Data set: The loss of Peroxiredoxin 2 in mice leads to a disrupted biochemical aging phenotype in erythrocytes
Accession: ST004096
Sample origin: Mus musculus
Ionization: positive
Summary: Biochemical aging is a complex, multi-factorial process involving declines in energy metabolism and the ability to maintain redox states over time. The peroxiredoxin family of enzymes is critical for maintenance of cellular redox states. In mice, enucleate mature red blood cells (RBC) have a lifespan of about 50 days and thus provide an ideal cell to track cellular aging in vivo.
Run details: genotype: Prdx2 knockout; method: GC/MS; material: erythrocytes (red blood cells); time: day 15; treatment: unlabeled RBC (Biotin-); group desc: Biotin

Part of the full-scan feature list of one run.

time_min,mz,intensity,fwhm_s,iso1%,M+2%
13.87,169.3,8.1e4,1,-,-
13.87,315.1,6.4e4,2,-,-
13.88,72.5,2.1e5,4,-,-
13.88,96.0,1.5e5,5,-,-
13.88,146.3,1.1e5,2,-,-
13.88,119.1,6.7e4,1,-,-
13.89,194.2,7.0e4,1,-,-
13.89,343.1,6.5e4,7,-,-
13.90,355.1,9.4e4,2,-,-
13.90,54.9,7.0e4,2,-,-
13.90,326.8,6.4e4,1,-,-
13.91,355.3,8.4e4,4,-,-
13.91,295.2,7.1e4,1,-,-
13.92,220.6,8.6e4,4,-,-
13.92,177.1,7.0e4,2,-,-
13.92,69.1,6.3e4,3,-,-
13.93,149.2,8.2e4,3,-,-
13.93,342.3,7.6e4,1,-,-
13.94,205.2,9.4e4,6,-,-
13.94,146.2,7.1e4,1,-,-
13.94,194.0,6.6e4,1,-,-
13.94,431.2,9.5e4,2,-,-
13.95,148.9,7.2e4,2,-,-
13.96,205.7,1.0e5,4,-,-
13.96,135.1,1.0e5,1,-,-
13.96,149.2,7.0e4,1,-,-
13.97,190.7,1.0e5,1,-,-
13.98,283.2,1.0e5,2,-,-
13.98,325.1,8.9e4,4,-,-
13.99,149.1,7.0e4,1,-,-
14.00,117.1,8.0e4,4,-,-
14.00,267.4,6.4e4,1,-,-
14.01,429.2,8.7e4,1,16,-
14.01,77.1,7.1e4,4,-,-
14.01,177.1,6.3e4,1,-,-
14.01,314.1,7.6e4,1,-,-
14.01,71.2,7.1e4,2,-,-
14.02,145.1,6.8e4,2,-,-
14.02,129.2,6.5e4,2,-,-
14.02,57.2,7.6e4,1,-,-
